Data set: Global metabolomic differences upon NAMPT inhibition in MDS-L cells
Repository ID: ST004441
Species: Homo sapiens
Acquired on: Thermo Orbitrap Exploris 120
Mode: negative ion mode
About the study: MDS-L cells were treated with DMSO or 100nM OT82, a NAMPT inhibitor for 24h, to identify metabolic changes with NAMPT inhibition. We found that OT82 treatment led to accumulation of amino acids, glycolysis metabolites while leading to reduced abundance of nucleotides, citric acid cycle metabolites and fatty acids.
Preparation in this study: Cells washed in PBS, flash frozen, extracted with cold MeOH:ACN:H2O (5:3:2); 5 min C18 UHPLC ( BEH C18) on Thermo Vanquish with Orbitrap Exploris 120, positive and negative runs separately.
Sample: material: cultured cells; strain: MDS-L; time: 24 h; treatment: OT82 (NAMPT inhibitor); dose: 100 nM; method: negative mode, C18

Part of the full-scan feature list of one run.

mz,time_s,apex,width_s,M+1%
124.040,106,7.5e4,19,-
182.009,106,5.7e4,1,-
91.030,106,5.4e4,8,-
311.114,106,2.7e4,3,-
221.958,107,2.6e5,46,-
201.026,107,2.5e5,6,-
294.982,107,1.3e5,1,-
207.012,107,1.1e5,1,-
231.124,107,7.6e4,3,-
176.970,107,6.5e4,46,-
99.009,107,5.7e4,12,-
280.967,107,5.5e4,1,-
203.023,107,4.6e4,6,-
369.155,107,4.2e4,4,-
253.108,107,3.8e4,2,-
397.150,107,3.7e4,2,-
159.103,107,2.7e5,1,10
403.197,107,2.6e5,1,20
287.150,107,1.9e5,2,-
255.124,107,1.1e5,4,-
391.050,107,9.9e4,1,-
187.010,107,8.8e4,3,-
134.895,107,5.9e4,2,-
455.192,107,4.0e4,2,-
171.048,107,3.8e4,3,-
68.002,107,3.6e4,1,-
97.030,107,3.0e4,3,-
309.134,107,3.0e4,2,-
401.079,107,2.9e5,1,23
157.087,107,1.4e5,4,-
165.056,107,1.3e5,2,-
236.977,107,1.3e5,51,-
365.117,107,9.5e4,1,-
249.032,107,8.3e4,1,-
383.171,107,6.4e4,2,-
413.182,107,5.6e4,4,-
237.975,107,5.5e4,47,-
457.208,107,5.2e4,2,-
418.069,107,4.9e4,1,-
473.203,107,4.4e4,2,-
